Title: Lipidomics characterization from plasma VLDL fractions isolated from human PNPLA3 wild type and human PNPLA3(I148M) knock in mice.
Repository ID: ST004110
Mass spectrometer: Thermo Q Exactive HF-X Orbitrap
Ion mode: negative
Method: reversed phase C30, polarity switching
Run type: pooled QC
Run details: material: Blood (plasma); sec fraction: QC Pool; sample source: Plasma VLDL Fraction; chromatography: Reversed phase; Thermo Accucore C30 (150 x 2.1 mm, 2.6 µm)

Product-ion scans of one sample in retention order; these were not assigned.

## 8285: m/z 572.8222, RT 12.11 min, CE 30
56.0606   74; 96.0796   75; 218.7707   69; 288.7128   100; 509.0535   86

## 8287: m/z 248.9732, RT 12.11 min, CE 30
210.7869   1; 248.9731   100

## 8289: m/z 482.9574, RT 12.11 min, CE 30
59.0128   28; 90.9248   9; 91.0210   10; 102.1105   8; 102.9148   9; 103.0390   8; 112.0453   9; 127.9378   11; 151.9099   10; 159.9320   10; 210.2012   100; 210.2144   52; 235.2095   10; 262.9297   10

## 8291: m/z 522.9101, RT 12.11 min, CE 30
56.0216   90; 96.9448   90; 106.9230   80; 132.9013   75; 174.8501   78; 271.1732   81; 289.1291   83; 322.8491   87; 367.3755   86; 435.7761   87; 468.2805   100

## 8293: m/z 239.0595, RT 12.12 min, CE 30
91.0210   6; 223.0281   100

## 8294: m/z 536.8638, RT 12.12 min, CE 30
163.0874   87; 171.1785   100; 208.1344   100; 220.2266   94; 493.2885   99; 533.7341   96

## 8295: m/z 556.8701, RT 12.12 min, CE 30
112.9616   93; 116.0028   90; 142.8598   88; 145.8295   96; 162.1319   100; 183.9164   94; 222.0660   86; 242.1352   85; 273.7506   93; 273.7853   91; 330.0714   88; 507.5698   91

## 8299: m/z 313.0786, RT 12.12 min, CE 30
74.9897   6; 91.0210   100; 93.0003   3; 297.0475   5

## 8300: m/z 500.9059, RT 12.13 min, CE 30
51.9235   9; 98.0086   7; 109.8572   7; 191.2279   8; 194.9218   8; 199.2565   7; 210.2052   100; 210.2176   16; 368.6586   9; 445.3672   9; 462.2129   8

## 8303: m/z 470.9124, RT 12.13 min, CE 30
90.1274   94; 93.0165   96; 210.8662   100; 234.0484   91; 312.1189   86; 312.7699   97

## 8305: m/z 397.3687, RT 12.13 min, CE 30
59.0127   100; 60.9287   9; 69.0650   9; 87.9744   10; 95.0619   11; 145.9776   10; 212.9097   62; 322.3363   11; 351.3640   22; 381.7563   12; 397.3683   88

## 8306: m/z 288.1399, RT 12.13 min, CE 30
66.9547   9; 115.9197   13; 118.9854   10; 202.0300   27; 211.2356   100; 228.9035   9; 230.0971   11; 245.0850   86; 265.2541   10; 288.1393   15

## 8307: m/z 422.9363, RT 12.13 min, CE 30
59.8977   82; 61.8931   95; 69.0281   86; 101.1134   87; 109.1196   96; 109.1235   99; 110.8428   86; 155.8375   92; 169.0616   85; 169.8359   87; 207.9682   83; 322.3078   92; 328.6677   100; 342.7824   86

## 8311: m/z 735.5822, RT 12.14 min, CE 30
53.0835   55; 64.9274   55; 333.0626   65; 338.8465   65; 491.0074   64; 700.1176   100; 716.8032   69

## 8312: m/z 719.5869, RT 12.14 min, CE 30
61.9691   57; 61.9872   58; 62.0015   66; 84.9278   49; 148.0484   45; 321.8122   68; 344.0193   59; 432.9103   69; 503.8887   65; 700.4311   100

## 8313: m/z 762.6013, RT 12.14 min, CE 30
56.0785   8; 61.9873   100; 63.0296   7; 96.9449   7; 113.9642   7; 180.9400   7; 203.9569   7; 230.1516   7; 372.1229   6; 383.9353   7; 522.0159   8; 537.4864   8; 539.3477   7; 637.7205   8

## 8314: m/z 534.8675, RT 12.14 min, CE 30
59.0896   80; 74.0659   100; 96.0988   93; 182.1234   97; 266.1714   94

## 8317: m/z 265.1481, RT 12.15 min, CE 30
52.3927   5; 61.4091   5; 67.2832   5; 75.7509   4; 90.7109   4; 92.6432   5; 96.9589   19; 147.4065   5; 147.6558   5; 162.0756   5; 162.7182   5; 265.1479   100

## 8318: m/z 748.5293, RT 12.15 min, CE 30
61.9873   100; 73.0925   39; 104.0783   42; 104.9471   50; 109.0750   46; 124.0180   43; 272.0409   45; 303.2324   60; 315.2129   46; 327.2341   79; 378.7046   49; 438.3023   53; 610.1158   46

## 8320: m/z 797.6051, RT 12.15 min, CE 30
168.0424   3; 211.0927   2; 224.0691   2; 241.2170   36; 287.2859   2; 288.2925   100; 466.2940   2

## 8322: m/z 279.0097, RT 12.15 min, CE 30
128.0092   100; 130.8372   5; 202.8296   5; 232.9247   12; 243.1098   6; 263.1953   5

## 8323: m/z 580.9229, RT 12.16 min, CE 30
91.0210   54; 115.9197   100; 139.0309   45; 297.7116   63; 300.9720   47; 315.3330   52; 322.1278   57; 396.8474   59; 414.9198   54

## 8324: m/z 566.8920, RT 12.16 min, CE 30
60.9837   78; 88.9895   71; 94.9776   78; 145.0797   77; 182.1718   73; 184.9768   76; 234.2051   100; 297.8640   98; 462.1756   89

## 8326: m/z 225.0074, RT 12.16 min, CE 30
66.8876   5; 67.9398   4; 82.0858   5; 88.9072   4; 148.0116   4; 180.1173   4; 198.0202   4; 208.9759   17; 221.8235   5; 225.0072   100

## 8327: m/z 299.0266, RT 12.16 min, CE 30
82.9468   12; 105.0389   12; 261.7557   14; 282.9955   100; 299.0264   99

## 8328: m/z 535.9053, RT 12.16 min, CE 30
61.9872   100; 66.9758   65; 67.0144   56; 508.4784   69

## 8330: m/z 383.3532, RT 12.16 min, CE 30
59.0126   27; 64.0891   23; 87.9405   24; 92.0544   21; 153.0505   24; 180.8617   23; 200.8899   22; 204.0792   22; 214.1973   31; 281.0069   25; 305.7819   23; 383.3531   100

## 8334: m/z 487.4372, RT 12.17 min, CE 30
61.9872   100; 193.9934   86; 240.1076   73; 240.8701   75; 327.0626   84; 381.2594   79

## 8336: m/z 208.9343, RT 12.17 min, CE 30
52.6684   12; 54.8998   12; 135.4105   12; 149.0089   100; 179.4147   14; 180.9654   28; 190.4450   13

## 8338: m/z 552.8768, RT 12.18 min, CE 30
67.9780   92; 76.0170   98; 91.0211   92; 110.0918   88; 111.9237   93; 150.9535   94; 227.0234   88; 333.9798   79; 396.2575   88; 429.3381   100; 484.3413   94

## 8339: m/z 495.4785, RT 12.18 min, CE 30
59.0127   76; 87.0441   13; 162.1676   11; 164.8047   10; 252.0346   11; 312.1697   11; 410.2253   11; 449.1449   12; 451.4537   36; 465.4676   22; 495.4792   100

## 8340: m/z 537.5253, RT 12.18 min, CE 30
55.9483   9; 59.0128   34; 94.9914   10; 163.0116   11; 192.8147   9; 211.1288   18; 211.1402   100; 321.6637   9; 350.8195   10; 363.0256   11; 386.0883   9; 487.5624   11; 537.5270   30

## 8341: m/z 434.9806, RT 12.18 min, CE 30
56.9337   10; 123.8967   8; 145.0579   9; 198.7848   9; 211.1247   100

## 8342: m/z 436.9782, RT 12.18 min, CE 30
52.9453   87; 91.0439   80; 92.0329   86; 128.0096   91; 148.8825   88; 162.1590   86; 173.8895   88; 176.8822   83; 189.9813   82; 224.1361   84; 238.0631   81; 260.7725   93; 394.0919   95; 425.2884   100

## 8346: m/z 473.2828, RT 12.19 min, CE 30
159.1422   6; 165.2074   5; 222.9054   7; 225.7382   6; 349.9618   6; 390.4575   6; 473.2825   100

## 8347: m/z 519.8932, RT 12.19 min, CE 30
61.9872   39; 119.0321   13; 211.1746   100; 229.0108   13; 393.9856   12

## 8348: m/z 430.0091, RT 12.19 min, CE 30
68.9782   9; 128.0092   100; 137.8653   10; 279.0102   13; 335.3332   10

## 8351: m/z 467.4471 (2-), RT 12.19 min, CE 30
87.0441   8; 92.8128   3; 119.3889   3; 160.2557   2; 196.3224   2; 302.5990   12; 423.4205   34; 437.4360   17; 467.4469   100; 551.1823   3; 700.2026   3; 770.5044   3; 791.7715   3

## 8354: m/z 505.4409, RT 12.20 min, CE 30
56.0218   74; 173.0071   86; 176.1444   82; 223.2567   90; 368.3102   100

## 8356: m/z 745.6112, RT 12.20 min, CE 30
61.9873   100; 162.1432   63; 177.0098   72; 269.1724   71; 350.3170   65; 351.7412   74; 438.7943   72; 478.8223   66; 490.3604   68; 578.9794   79; 632.8468   80; 673.0916   76; 693.8130   75; 738.2429   81

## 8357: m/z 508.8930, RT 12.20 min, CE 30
51.0746   26; 55.9258   25; 59.0127   100; 88.8825   32; 108.0584   26; 255.0223   29; 372.0541   29; 375.2919   31; 381.2169   47; 479.4849   34

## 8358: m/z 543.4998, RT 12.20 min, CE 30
137.1422   10; 208.0881   12; 210.8309   100; 210.8439   25; 403.9182   10; 443.2046   11; 468.4361   11; 518.1763   11

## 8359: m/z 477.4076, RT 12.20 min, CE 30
56.0171   8; 77.9127   8; 98.9161   12; 210.2400   55; 210.2527   100; 224.7733   9; 303.0706   10

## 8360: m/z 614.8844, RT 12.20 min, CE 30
57.8748   22; 58.1173   23; 58.3260   21; 69.2008   23; 71.2001   24; 91.8240   21; 168.9472   24; 176.6025   24; 192.2977   26; 214.5561   100; 302.5998   48; 349.7586   26

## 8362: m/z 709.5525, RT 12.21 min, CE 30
125.1423   2; 140.0110   3; 144.0726   2; 145.8133   2; 173.0039   2; 196.0375   4; 241.2171   33; 288.2926   100; 355.7877   2; 415.8415   2; 603.8459   2; 618.3049   2; 635.2905   2

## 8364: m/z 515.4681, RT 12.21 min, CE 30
90.9669   8; 91.0784   8; 95.1127   9; 180.8837   9; 180.9735   9; 181.9689   9; 195.9223   9; 210.9727   16; 210.9829   100; 293.0703   9; 296.0030   9; 394.9324   9

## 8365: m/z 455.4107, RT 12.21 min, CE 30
55.0080   7; 144.0002   8; 197.9115   7; 210.7820   100; 215.9188   7; 403.4870   8; 447.3517   7; 455.4108   88

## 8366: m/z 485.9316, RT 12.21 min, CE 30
61.9872   100; 84.9084   51; 162.1386   59; 171.8365   47; 197.0522   52; 381.2067   52; 407.7073   53; 448.9818   51; 452.2354   53

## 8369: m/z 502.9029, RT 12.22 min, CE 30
50.7972   11; 61.9874   11; 69.4241   9; 83.0009   9; 84.7696   9; 86.2768   9; 91.5245   11; 95.4057   9; 136.7767   9; 171.5064   10; 210.5909   37; 210.6037   100; 302.5932   23; 429.5466   10

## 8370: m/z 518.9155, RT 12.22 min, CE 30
65.7255   25; 66.6174   24; 69.8091   24; 71.6812   23; 87.7235   23; 99.5537   26; 142.6255   25; 160.9551   21; 221.5663   23; 269.7400   26; 276.1176   27; 302.5851   53; 302.6059   100

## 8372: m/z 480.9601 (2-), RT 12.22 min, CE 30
72.7312   22; 75.8706   21; 84.7602   23; 93.9244   25; 170.6283   23; 180.6235   21; 208.7294   23; 214.5581   100; 302.6016   37; 451.4513   77; 586.4821   22; 638.1821   21; 642.0833   22; 673.6955   24

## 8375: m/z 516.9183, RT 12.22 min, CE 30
72.0640   71; 72.8954   68; 95.9035   68; 119.1062   74; 245.2844   66; 246.1878   68; 348.2267   79; 389.2820   100; 498.2795   81

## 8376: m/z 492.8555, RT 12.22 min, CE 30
52.7611   29; 53.6043   34; 86.3549   31; 95.2599   37; 104.2900   30; 104.8503   33; 106.2743   28; 299.5489   32; 302.5872   61; 302.6078   100; 443.4263   29; 455.7993   28

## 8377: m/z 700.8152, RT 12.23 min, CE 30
56.9736   40; 61.9880   40; 69.8812   48; 73.8844   48; 100.9327   67; 115.9201   83; 142.0516   52; 158.9745   100; 170.1152   45; 246.2830   48; 345.2132   48; 466.2880   43; 511.3732   44; 645.9727   49

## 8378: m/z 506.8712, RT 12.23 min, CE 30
61.0169   82; 121.0132   94; 157.0558   86; 167.8021   88; 194.8598   90; 345.2343   90; 376.2435   99; 396.4781   81; 441.1881   97; 489.8420   100; 503.1741   87

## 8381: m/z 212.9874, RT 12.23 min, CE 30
67.8875   4; 68.9946   5; 74.0206   4; 87.0202   3; 112.9845   15; 118.9232   35; 123.9309   4; 128.0092   100; 166.9926   7; 168.1580   4; 168.9885   41

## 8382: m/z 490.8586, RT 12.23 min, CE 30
50.9399   88; 62.0065   92; 74.0751   86; 180.9073   85; 192.1760   81; 196.1984   81; 208.1124   93; 303.8407   95; 327.7503   83; 414.3325   100

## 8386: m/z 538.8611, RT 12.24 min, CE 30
59.0128   92; 106.0997   77; 294.9099   88; 308.8361   88; 414.3980   93; 473.9385   100

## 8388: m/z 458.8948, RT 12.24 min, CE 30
90.0120   12; 113.1463   12; 161.0341   11; 162.1281   11; 210.9651   41; 210.9777   100; 221.7521   11; 371.4465   11; 449.4347   14

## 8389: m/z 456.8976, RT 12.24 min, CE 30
64.0785   21; 93.0167   33; 138.1740   22; 214.8625   100; 214.8775   24; 227.8652   28; 262.8573   24; 287.3302   24

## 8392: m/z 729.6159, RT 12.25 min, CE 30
144.8611   86; 151.9641   100; 231.0849   86; 232.8676   77; 519.9984   84

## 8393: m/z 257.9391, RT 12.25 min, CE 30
66.6587   2; 70.2224   2; 75.3326   2; 79.1960   2; 103.5201   2; 128.0092   11; 143.8856   2; 180.4211   2; 211.3249   2; 211.3343   19; 211.3475   4; 237.6783   2; 257.9391   100

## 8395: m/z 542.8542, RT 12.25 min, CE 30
69.9798   9; 115.9256   9; 117.1300   9; 210.2092   100; 210.2218   48; 231.7393   10

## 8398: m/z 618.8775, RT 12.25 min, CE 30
84.8678   35; 95.0929   39; 100.9323   55; 115.9195   100; 158.9746   66; 162.1432   44; 287.3258   49; 346.2330   47; 487.4187   43; 496.9192   38; 506.2346   36

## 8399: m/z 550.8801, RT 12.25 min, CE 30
162.1374   89; 204.0619   91; 238.1938   100; 364.7581   92; 476.0067   96; 484.0612   91

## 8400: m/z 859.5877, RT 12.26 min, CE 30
100.9325   56; 115.9196   100; 151.9508   8; 158.9748   69; 174.9953   7; 279.1276   7; 348.1053   8; 381.1870   7; 450.4976   8; 475.3668   8; 545.5261   8; 700.9923   13; 701.0623   11; 757.5723   9

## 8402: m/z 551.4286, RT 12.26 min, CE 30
59.0129   89; 91.0211   100; 93.0057   55; 168.9858   59; 169.2149   64; 294.1560   61; 332.8312   62; 337.7921   56; 379.1389   63; 384.8477   67

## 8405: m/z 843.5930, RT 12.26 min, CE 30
61.9776   8; 94.0441   10; 100.9326   90; 115.9196   100; 153.0855   11; 158.9746   87; 562.0067   11; 611.8492   10

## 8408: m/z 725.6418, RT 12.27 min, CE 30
82.8971   77; 162.1285   73; 206.8600   67; 223.8534   71; 365.8037   73; 466.7747   71; 484.9918   100; 645.0844   76

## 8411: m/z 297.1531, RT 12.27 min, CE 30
121.9838   1; 137.1641   1; 150.0102   1; 210.2405   22; 232.9240   2; 281.0173   2; 297.1529   100

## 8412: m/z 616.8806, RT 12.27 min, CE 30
75.8849   12; 100.9326   17; 115.9198   24; 122.9061   12; 162.1388   15; 212.1300   100; 352.8629   12; 409.2268   14; 439.1372   12

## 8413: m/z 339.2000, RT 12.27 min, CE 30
52.9301   3; 58.9539   2; 68.0829   3; 116.9067   2; 177.0793   2; 190.7698   2; 328.7907   3; 339.2000   100

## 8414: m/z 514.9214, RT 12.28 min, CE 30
108.9908   100; 129.0475   89; 162.1256   93; 173.8726   82

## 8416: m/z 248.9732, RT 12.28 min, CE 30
112.9846   1; 248.9731   100

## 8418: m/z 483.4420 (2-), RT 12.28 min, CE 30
85.7820   7; 92.7967   6; 101.5064   7; 124.8992   6; 125.9837   7; 159.4756   6; 175.1039   7; 210.3174   54; 210.3302   50; 302.5944   23; 456.5998   7; 467.3928   7; 483.4416   100; 757.9401   7

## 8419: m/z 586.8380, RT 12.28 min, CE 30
55.9951   9; 61.9872   9; 63.7350   8; 69.8656   8; 80.5816   8; 108.6414   9; 118.8509   9; 131.2579   8; 210.3495   100; 210.3627   28; 257.6655   9; 266.5255   8; 302.5856   11; 302.6031   32

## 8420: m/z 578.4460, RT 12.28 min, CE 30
54.9437   79; 92.0472   85; 149.9569   97; 162.1198   96; 366.8793   95; 407.2668   94; 415.3755   100; 433.7152   97

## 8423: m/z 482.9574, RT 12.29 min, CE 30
55.9892   10; 59.0127   32; 101.9970   8; 210.7716   100; 213.0606   9; 343.0549   8; 433.8147   8

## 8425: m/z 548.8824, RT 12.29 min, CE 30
64.9497   80; 76.9985   83; 115.9195   82; 116.1471   78; 404.4534   93; 457.5604   100

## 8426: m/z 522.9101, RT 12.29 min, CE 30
59.0127   100; 130.8978   43; 235.1151   45; 316.6682   47

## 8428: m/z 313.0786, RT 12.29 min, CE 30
52.9680   6; 65.8988   6; 74.9898   8; 76.0224   7; 87.9045   7; 91.0210   100; 118.9709   6; 190.9578   7; 192.8406   6; 297.0482   7

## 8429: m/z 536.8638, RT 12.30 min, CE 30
50.9116   72; 58.0326   73; 59.0128   100; 100.8993   79; 138.9507   61; 203.0451   79; 263.7348   73; 398.1739   71; 442.8185   82; 482.8689   67; 496.0158   65; 526.8289   85

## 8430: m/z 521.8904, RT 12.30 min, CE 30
61.9873   100; 70.0481   43; 157.0831   32; 177.0203   39; 182.0917   38; 204.0337   30; 421.4611   42; 471.3663   34; 472.5268   39; 477.1059   35

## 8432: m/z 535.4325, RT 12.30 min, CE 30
61.9873   100; 87.0063   70; 122.8586   85; 130.8519   80; 183.9385   75; 207.0858   70; 223.8160   79; 259.1715   79; 298.0421   70; 363.6613   66; 384.1820   70; 486.3117   74; 521.4985   89

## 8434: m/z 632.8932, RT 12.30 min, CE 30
69.8884   63; 100.9324   64; 115.9197   100; 148.0659   65; 154.1849   59; 192.2001   71; 228.0353   66; 268.2455   78; 268.3123   72; 347.2173   71; 355.8936   76; 373.7773   64; 375.7292   65

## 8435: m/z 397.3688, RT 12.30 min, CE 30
55.9274   5; 59.0128   54; 69.8787   6; 162.1532   7; 210.2021   20; 210.2150   100; 225.8262   6; 227.1995   7; 397.3689   50

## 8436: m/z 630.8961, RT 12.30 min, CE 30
63.8896   62; 124.0464   71; 158.9745   100; 159.0042   65; 181.8032   83; 611.3325   82; 614.1407   72

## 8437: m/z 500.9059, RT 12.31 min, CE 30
93.0164   31; 162.1622   30; 196.8178   30; 197.1554   30; 203.8224   30; 214.2252   100; 214.2374   68; 313.1297   38

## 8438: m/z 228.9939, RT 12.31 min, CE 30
52.9459   7; 64.0894   9; 68.9948   10; 112.9846   100; 132.9906   16; 165.0063   9; 166.1266   8; 182.9881   46

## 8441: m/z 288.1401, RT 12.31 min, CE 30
62.9362   14; 65.9103   10; 76.9902   10; 99.9247   16; 135.9824   10; 175.8476   10; 202.0298   17; 245.0854   100

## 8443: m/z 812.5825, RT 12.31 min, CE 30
56.9037   10; 100.9194   10; 128.0092   50; 133.8665   12; 249.1824   11; 259.2429   17; 303.2330   100; 333.6743   12; 346.9594   12; 466.3308   26; 604.4280   13; 699.9137   26
